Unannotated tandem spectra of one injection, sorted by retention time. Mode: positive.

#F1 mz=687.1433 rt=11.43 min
```
- 667.4613=41
- 667.7958=39
- 668.1302=22
- 668.4647=9
- 668.8019=3
- 685.4420=3
- 687.1432=100
```

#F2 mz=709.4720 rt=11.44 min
```
- 265.9662=5
- 667.4587=19
- 667.7955=18
- 668.1293=11
- 668.4607=5
- 686.4733=4
- 686.8090=88
- 687.1438=100
- 687.4767=67
- 687.8107=33
- 688.1439=14
- 694.9832=5
- 695.2306=5
- 695.4818=4
- 706.4860=7
- 706.7366=9
- 706.9876=6
- 707.2374=4
- 707.4948=11
```

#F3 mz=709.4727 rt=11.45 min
```
- 667.4632=9
- 667.7948=9
- 668.1299=7
- 686.8093=79
- 687.1424=100
- 687.4779=68
- 687.8148=27
- 688.1458=10
- 695.2378=4
- 695.4835=5
- 706.4864=5
- 706.7371=6
- 707.4933=8
```

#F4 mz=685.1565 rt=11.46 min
```
- 117.0913=10
- 158.9659=7
- 175.1344=8
- 226.9516=12
- 380.2502=10
- 389.2577=12
- 409.2715=14
- 438.2955=13
- 438.7962=9
- 447.2990=11
- 467.3131=15
- 467.8142=9
- 496.3315=13
- 505.3417=12
- 525.3561=10
- 563.3879=9
- 621.4186=10
- 667.4622=100
- 667.7951=72
- 668.1314=27
- 679.4656=11
- 681.4685=8
- 683.4091=8
```

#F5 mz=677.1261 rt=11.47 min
```
- 90.9763=8
- 117.0935=8
- 129.9891=11
- 158.9678=19
- 175.1338=4
- 186.1271=5
- 197.9789=9
- 226.9520=33
- 265.9659=45
- 270.9776=5
- 313.2036=6
- 331.2112=6
- 337.1078=7
- 351.2223=7
- 365.1379=13
- 371.2507=4
- 380.2493=9
- 389.2517=5
- 409.2716=10
- 409.7717=7
- 438.2894=15
- 438.8015=4
- 447.2985=8
- 467.3143=14
- 467.8141=5
- 496.3357=10
- 496.8392=7
- 505.3348=6
- 506.3493=4
- 525.3522=6
- 525.8576=4
- 554.3812=8
- 583.9059=4
- 612.4229=4
- 661.4598=9
- 677.1282=100
```

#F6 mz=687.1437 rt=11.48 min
```
- 380.2488=1
- 389.2532=1
- 409.2710=1
- 438.2932=1
- 447.2961=1
- 467.3131=1
- 496.3335=1
- 505.3385=1
- 621.4222=1
- 667.4615=6
- 667.7954=5
- 668.1287=3
- 668.4619=1
- 679.4659=1
- 684.9767=1
- 685.4438=1
- 687.1428=100
```

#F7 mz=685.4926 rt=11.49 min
```
- 117.0924=13
- 226.9528=9
- 380.2484=14
- 380.7492=9
- 389.2527=21
- 409.2734=23
- 438.2901=22
- 447.2996=21
- 467.3129=22
- 496.3377=21
- 505.3393=15
- 525.3567=16
- 563.3792=17
- 621.4237=20
- 622.4270=9
- 667.4603=100
- 667.7957=94
- 668.1335=49
- 679.4639=20
- 683.4225=12
```

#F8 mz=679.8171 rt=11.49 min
```
- 117.0907=7
- 157.1040=7
- 158.9671=7
- 186.1277=10
- 226.9561=10
- 270.9822=7
- 313.2046=9
- 331.2150=8
- 337.1071=10
- 351.2250=7
- 365.1390=22
- 371.2447=9
- 380.2489=17
- 380.7525=7
- 389.2550=19
- 409.2702=28
- 409.7740=13
- 438.2905=32
- 438.7952=13
- 447.2987=22
- 467.3119=29
- 467.8170=13
- 496.3354=16
- 496.8389=11
- 505.3392=12
- 525.3579=15
- 525.8616=12
- 554.3817=8
- 583.3970=9
- 676.7955=80
- 676.9659=9
- 677.1290=100
- 677.2225=8
- 677.4637=71
- 677.7981=25
- 678.1353=16
```

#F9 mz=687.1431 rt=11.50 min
```
- 409.2696=1
- 438.2917=1
- 467.3119=1
- 496.3328=1
- 667.4609=2
- 667.7952=2
- 668.1302=1
- 679.4672=1
- 687.1426=100
```

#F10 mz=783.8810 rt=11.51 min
```
- 226.9536=2
- 265.9633=1
- 380.2488=1
- 389.2560=1
- 409.2693=1
- 409.7735=1
- 438.2935=1
- 447.2999=1
- 467.3132=1
- 496.3368=1
- 525.3538=1
- 554.3716=1
- 583.3980=1
- 612.4190=1
- 737.5063=1
- 764.1983=1
- 764.5430=1
- 764.8737=1
- 765.2699=1
- 765.5267=1
- 765.7819=1
- 766.0261=1
- 783.8815=100
```

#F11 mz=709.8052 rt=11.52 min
```
- 686.8079=92
- 687.1433=100
- 687.4781=62
- 687.8124=33
- 688.1465=13
```

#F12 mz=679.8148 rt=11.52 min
```
- 117.0926=25
- 157.1062=16
- 186.1253=15
- 226.9522=15
- 233.1773=15
- 265.9649=14
- 313.1986=18
- 331.2122=21
- 337.1093=18
- 351.2284=23
- 365.1344=26
- 380.2509=43
- 380.7526=18
- 389.2531=37
- 409.2704=57
- 409.7713=28
- 429.2892=19
- 438.2909=65
- 438.7955=21
- 447.2945=43
- 467.3168=52
- 467.8148=25
- 496.3370=33
- 496.8318=24
- 505.3399=27
- 525.3562=27
- 525.8602=15
- 554.3744=24
- 563.3811=16
- 583.3958=16
- 621.4232=20
- 676.7939=100
- 677.1294=73
- 677.2154=19
- 677.4626=93
- 677.7989=41
```

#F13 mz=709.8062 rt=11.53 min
```
- 686.8081=92
- 687.1434=100
- 687.4778=66
- 687.8114=34
- 688.1461=12
```

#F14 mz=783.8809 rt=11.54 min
```
- 226.9536=2
- 265.9677=1
- 380.2473=1
- 389.2572=1
- 409.2674=1
- 438.2948=1
- 438.7931=1
- 447.2983=1
- 467.3165=1
- 467.8147=1
- 496.3351=1
- 496.8319=1
- 525.3562=1
- 525.8507=1
- 554.3810=1
- 583.3975=1
- 686.8096=1
- 687.1412=1
- 737.5008=1
- 764.2066=1
- 765.0124=1
- 765.2686=1
- 765.5213=1
- 780.0279=1
- 783.8809=100
```

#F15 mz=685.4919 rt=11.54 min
```
- 117.0925=39
- 351.2307=43
- 380.2482=68
- 389.2545=74
- 409.2711=100
- 409.7729=39
- 438.2924=81
- 438.7940=53
- 447.2956=98
- 467.3137=76
- 467.8164=41
- 496.3346=87
- 496.8362=54
- 505.3392=74
- 525.3508=50
- 563.3818=79
- 621.4244=79
- 667.4626=53
- 667.7977=60
- 679.4623=100
```

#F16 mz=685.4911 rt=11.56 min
```
- 380.2495=57
- 389.2557=59
- 409.2692=73
- 409.7700=46
- 438.2912=100
- 438.7928=44
- 447.2983=78
- 467.3120=81
- 467.8152=51
- 496.3331=70
- 496.8349=46
- 505.3370=72
- 525.3543=54
- 554.3779=39
- 563.3781=65
- 621.4229=57
- 667.4590=48
- 667.7951=34
- 679.4651=98
```

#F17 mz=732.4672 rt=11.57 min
```
- 158.9652=6
- 226.9535=17
- 686.8077=100
- 687.1431=98
- 687.4774=59
- 687.8112=34
- 688.1461=11
- 688.4849=5
- 730.1602=21
- 730.4999=24
- 730.8295=18
```

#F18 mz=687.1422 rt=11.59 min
```
- 679.4641=1
- 687.1425=100
```

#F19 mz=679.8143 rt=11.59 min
```
- 117.0920=37
- 157.1054=19
- 175.1341=27
- 186.1262=28
- 233.1770=19
- 313.2025=21
- 322.2093=18
- 331.2142=24
- 342.2217=27
- 351.2293=36
- 351.7316=18
- 365.1383=21
- 371.2430=29
- 380.2484=58
- 380.7487=21
- 389.2535=56
- 409.2688=90
- 409.7745=53
- 410.2770=19
- 438.2905=98
- 438.7935=55
- 447.2942=71
- 467.3129=100
- 467.8158=49
- 468.3151=25
- 496.3332=70
- 496.8370=36
- 505.3383=50
- 525.3546=57
- 525.8521=20
- 554.3754=28
- 554.8749=19
- 563.3811=18
- 583.3968=17
- 621.4220=29
- 677.4705=23
```

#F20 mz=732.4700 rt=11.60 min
```
- 226.9529=13
- 686.8082=100
- 687.1437=98
- 687.4766=63
- 687.8113=33
- 688.1462=10
- 688.4805=5
- 706.4919=4
- 730.1636=24
- 730.5003=24
- 730.8312=17
```

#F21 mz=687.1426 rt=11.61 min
```
- 686.4643=1
- 686.8076=92
- 687.0015=1
- 687.1424=100
- 687.4769=67
```

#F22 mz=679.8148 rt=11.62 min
```
- 117.0921=35
- 157.1039=21
- 175.1355=24
- 186.1257=35
- 226.9546=17
- 233.1768=19
- 313.2023=29
- 322.2088=18
- 331.2126=19
- 342.2224=18
- 351.2294=47
- 365.1352=19
- 371.2435=20
- 380.2499=68
- 380.7486=27
- 389.2535=51
- 409.2702=93
- 409.7722=30
- 438.2923=100
- 438.7922=39
- 447.2954=71
- 448.2996=18
- 467.3130=87
- 467.8122=42
- 496.3317=63
- 496.8377=50
- 505.3396=33
- 525.3549=35
- 525.8583=26
- 554.3752=30
- 554.8790=18
- 563.3794=24
- 583.3953=21
- 612.4178=20
- 621.4246=28
- 677.4738=18
```

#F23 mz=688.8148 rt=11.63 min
```
- 686.8073=86
- 687.1420=100
```

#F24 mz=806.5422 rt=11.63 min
```
- 226.9530=21
- 265.9639=11
- 362.9274=4
- 686.8046=4
- 783.5469=84
- 783.8805=100
- 784.2153=72
- 784.5472=34
- 784.8839=16
- 785.2188=7
- 802.8929=5
- 803.2269=5
- 803.5610=5
```

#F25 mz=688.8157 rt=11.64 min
```
- 686.8077=84
- 687.1421=100
```

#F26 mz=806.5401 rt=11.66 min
```
- 226.9526=20
- 265.9652=8
- 362.9261=5
- 686.8139=4
- 687.1476=4
- 783.5469=81
- 783.8799=100
- 784.2152=69
- 784.5494=33
- 784.8817=16
- 785.2157=5
- 802.8961=5
- 803.2286=4
- 803.5672=5
```

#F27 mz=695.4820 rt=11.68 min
```
- 80.9510=3
- 158.9658=10
- 216.9272=6
- 218.9216=6
- 226.9536=19
- 265.9648=5
- 352.8988=3
- 389.2540=3
- 409.2689=6
- 438.2900=3
- 447.2916=3
- 467.3170=4
- 661.3939=3
- 662.4703=3
- 681.0679=3
- 681.1405=3
- 681.2485=3
- 681.4787=3
- 691.8053=11
- 692.1299=17
- 692.4707=16
- 692.8057=11
- 692.8634=6
- 693.0746=6
- 693.1308=4
- 693.4575=7
- 693.8167=3
- 695.4846=100
```

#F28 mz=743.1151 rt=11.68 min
```
- 129.9886=11
- 158.9664=10
- 197.9761=6
- 226.9532=42
- 265.9657=54
- 362.9288=6
- 401.9392=7
- 686.8069=88
- 687.1429=100
- 687.4776=59
- 687.8162=24
- 688.1460=12
- 696.1398=5
- 724.4964=5
- 724.7526=5
- 725.0034=8
- 725.2473=4
- 739.5147=4
```

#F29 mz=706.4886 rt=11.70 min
```
- 226.9534=10
- 686.8082=97
- 687.1425=100
- 687.4769=59
- 687.8124=25
- 688.1479=7
- 706.4904=32
```

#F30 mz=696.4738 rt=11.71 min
```
- 117.0920=3
- 158.9655=4
- 216.9247=6
- 226.9547=17
- 351.2273=3
- 409.2640=3
- 447.2958=4
- 467.3116=10
- 496.3308=3
- 680.4679=5
- 680.7259=4
- 680.9770=3
- 681.1432=5
- 681.2440=3
- 681.4703=6
- 692.8629=3
- 693.0557=4
- 693.1330=3
- 693.2717=3
- 693.4745=5
- 696.4746=100
```

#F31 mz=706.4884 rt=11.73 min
```
- 158.9656=5
- 226.9542=13
- 686.8075=100
- 687.1426=97
- 687.4770=58
- 687.8105=22
- 688.1454=9
- 706.4906=77
```

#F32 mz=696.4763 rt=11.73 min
```
- 129.9876=5
- 158.9666=13
- 186.1257=4
- 216.9270=6
- 226.9525=17
- 380.2516=5
- 409.2740=5
- 438.2966=5
- 438.7846=4
- 447.2930=3
- 467.3134=6
- 496.3363=4
- 525.3626=3
- 677.7133=4
- 680.4669=5
- 680.7213=7
- 680.7953=4
- 681.2202=4
- 681.4842=4
- 692.8607=6
- 693.0562=5
- 693.1086=3
- 693.4786=5
- 693.6544=4
- 694.7049=4
- 694.8198=4
- 696.4734=100
```

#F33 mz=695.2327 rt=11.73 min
```
- 158.9644=8
- 216.9256=11
- 218.9236=9
- 226.9527=33
- 265.9666=5
- 389.2528=4
- 409.2675=6
- 438.7941=6
- 467.3161=5
- 496.3387=9
- 670.4515=4
- 677.4750=4
- 680.8061=6
- 680.9750=4
- 691.6855=5
- 691.8019=7
- 692.1381=10
- 692.4608=11
- 692.8006=9
- 692.8704=9
- 693.0610=10
- 693.1373=5
- 693.2644=5
- 693.4727=9
- 695.2306=100
```

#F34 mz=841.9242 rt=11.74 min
```
- 158.9650=6
- 226.9533=46
- 265.9651=5
- 294.9421=5
- 362.9314=18
- 430.9157=13
- 498.9034=4
- 566.8944=3
- 686.8030=2
- 783.5447=9
- 783.8798=10
- 784.2168=6
- 784.5434=3
- 784.8827=3
- 841.9238=100
```

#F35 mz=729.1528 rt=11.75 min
```
- 226.9546=10
- 686.8094=47
- 687.1409=42
- 687.4747=21
- 687.8104=12
- 705.4761=5
- 705.8164=6
- 706.1544=88
- 706.4898=100
- 706.8220=52
- 707.1578=26
- 707.4967=12
- 727.4424=4
```

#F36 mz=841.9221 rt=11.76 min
```
- 90.9782=3
- 158.9663=7
- 226.9531=44
- 227.9546=2
- 265.9661=4
- 294.9429=5
- 362.9290=17
- 430.9159=12
- 498.9027=3
- 566.8964=2
- 687.1417=2
- 783.5428=6
- 783.8762=9
- 784.2183=6
- 784.5468=3
- 841.9213=100
```

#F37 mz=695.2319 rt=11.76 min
```
- 158.9636=8
- 186.1257=4
- 216.9246=13
- 218.9228=5
- 226.9526=24
- 265.9586=4
- 313.1993=4
- 380.2509=8
- 389.2513=6
- 409.7734=7
- 447.2939=4
- 467.3148=10
- 496.3349=5
- 525.3565=6
- 554.3795=4
- 583.3769=5
- 677.4702=5
- 680.7984=5
- 680.9749=4
- 681.1345=5
- 681.4824=5
- 691.7999=5
- 692.1284=8
- 692.4710=11
- 692.6671=5
- 692.8716=8
- 693.0692=6
- 693.1287=5
- 693.2587=8
- 693.4775=9
- 695.2310=100
```

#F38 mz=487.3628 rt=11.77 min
```
- 90.9779=4
- 129.9891=5
- 158.9668=13
- 217.0813=5
- 226.9514=5
- 485.3482=5
- 487.3640=100
```

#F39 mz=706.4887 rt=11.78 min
```
- 158.9654=2
- 226.9535=6
- 362.9312=1
- 686.8066=24
- 687.1417=23
- 687.4774=13
- 687.8097=6
- 688.1419=2
- 706.4891=100
```

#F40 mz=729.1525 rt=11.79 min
```
- 686.8101=15
- 687.1421=16
- 687.4751=8
- 706.1546=85
- 706.4892=100
- 706.8243=66
- 707.1586=34
- 707.4908=15
- 707.8307=6
```

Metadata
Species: Homo sapiens
Mass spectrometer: impact
Study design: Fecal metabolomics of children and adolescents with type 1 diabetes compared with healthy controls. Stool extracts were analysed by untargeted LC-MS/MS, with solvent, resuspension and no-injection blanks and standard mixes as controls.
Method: C18 reverse phase, positive ESI, Bruker Maxis Impact
Extract: methanol-water (1:1)
Material: feces
Clinical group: healthy
Project: SEED Grants - - Fecal
Tags: GNPS, SEED Grants, Metabolomics, Fecal
